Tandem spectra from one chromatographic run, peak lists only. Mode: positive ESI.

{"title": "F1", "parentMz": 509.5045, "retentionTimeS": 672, "mz_values": [226.2175, 253.2598, 254.2489, 255.2500, 271.2771, 272.2755, 281.2929, 282.2788, 283.2840, 284.2857, 299.3024, 310.3108, 311.3126, 507.3320], "intensity_values": [160, 98, 857, 157, 261, 55, 96, 999, 216, 69, 120, 74, 58, 95]}

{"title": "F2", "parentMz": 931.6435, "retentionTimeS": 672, "mz_values": [117.0933, 447.2930, 563.3984, 575.4994, 599.5125, 601.5239, 603.5340, 679.4602, 795.5399, 931.6444], "intensity_values": [38, 52, 37, 35, 52, 36, 56, 35, 31, 999]}

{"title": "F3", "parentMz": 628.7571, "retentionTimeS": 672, "mz_values": [389.2504, 625.2999, 625.4039, 628.7551], "intensity_values": [103, 132, 86, 999]}

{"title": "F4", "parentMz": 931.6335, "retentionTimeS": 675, "mz_values": [117.0919, 186.1249, 447.2935, 533.3244, 575.5020, 599.4955, 601.5226, 603.5259, 604.5291, 605.5493, 649.4141, 707.4474, 737.5001, 795.5499, 928.6381, 931.6374], "intensity_values": [27, 47, 43, 27, 28, 26, 35, 26, 22, 33, 44, 33, 28, 24, 22, 999]}

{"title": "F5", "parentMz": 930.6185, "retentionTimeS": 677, "mz_values": [87.0429, 117.0926, 200.1232, 417.2495, 475.2904, 575.5025, 576.5095, 577.5178, 591.3701, 601.5159, 603.5353, 649.4090, 707.4581, 737.5037, 765.4885, 823.5292, 928.1367, 930.6162], "intensity_values": [25, 20, 36, 22, 28, 64, 24, 23, 31, 38, 49, 45, 24, 25, 23, 22, 26, 999]}

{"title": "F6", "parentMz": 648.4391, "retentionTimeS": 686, "mz_values": [438.2891, 648.4402], "intensity_values": [52, 999]}

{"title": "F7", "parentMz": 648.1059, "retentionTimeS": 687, "mz_values": [380.2456, 438.2842, 505.3551, 621.4198, 633.0779, 648.1041], "intensity_values": [61, 28, 31, 40, 43, 999]}

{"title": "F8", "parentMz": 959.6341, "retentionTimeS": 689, "mz_values": [117.0930, 157.1216, 186.1237, 200.1175, 591.3789, 604.5370, 649.4188, 765.4988, 824.5523, 881.5691, 957.1422, 957.6618, 959.6376], "intensity_values": [26, 31, 41, 25, 31, 27, 32, 26, 28, 30, 34, 26, 999]}

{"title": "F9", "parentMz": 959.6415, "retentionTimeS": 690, "mz_values": [117.0896, 157.1229, 175.1318, 206.1482, 233.1731, 475.2995, 533.3330, 591.3840, 649.4121, 707.4597, 765.4977, 957.1512, 957.6643, 959.6379], "intensity_values": [36, 32, 22, 22, 22, 26, 21, 26, 23, 34, 21, 24, 42, 999]}

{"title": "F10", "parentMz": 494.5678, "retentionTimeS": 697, "mz_values": [491.2987, 494.5655], "intensity_values": [39, 999]}

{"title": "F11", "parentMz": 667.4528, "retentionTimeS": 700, "mz_values": [394.2416, 505.3464, 667.4517], "intensity_values": [39, 40, 999]}

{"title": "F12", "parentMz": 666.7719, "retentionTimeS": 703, "mz_values": [371.2367, 389.2494, 447.2979, 666.7694], "intensity_values": [93, 162, 82, 999]}

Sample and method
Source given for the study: food metagenome
Mass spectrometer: maXis
Study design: A test dataset of diverse food samples (plant, meat, dairy, fish, processed foods) analysed by untargeted LC-MS/MS for a food ontology and metabolomics workshop. Each run is a different food item; no experimental intervention is designed.
Preparation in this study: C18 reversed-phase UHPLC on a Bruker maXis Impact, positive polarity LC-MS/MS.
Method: maXis Impact C18 RP-UHPLC positive mode
Material: minute rice, raw
Setting: food
Project: GFOP CMI workshop test data
Tags: CMI workshop
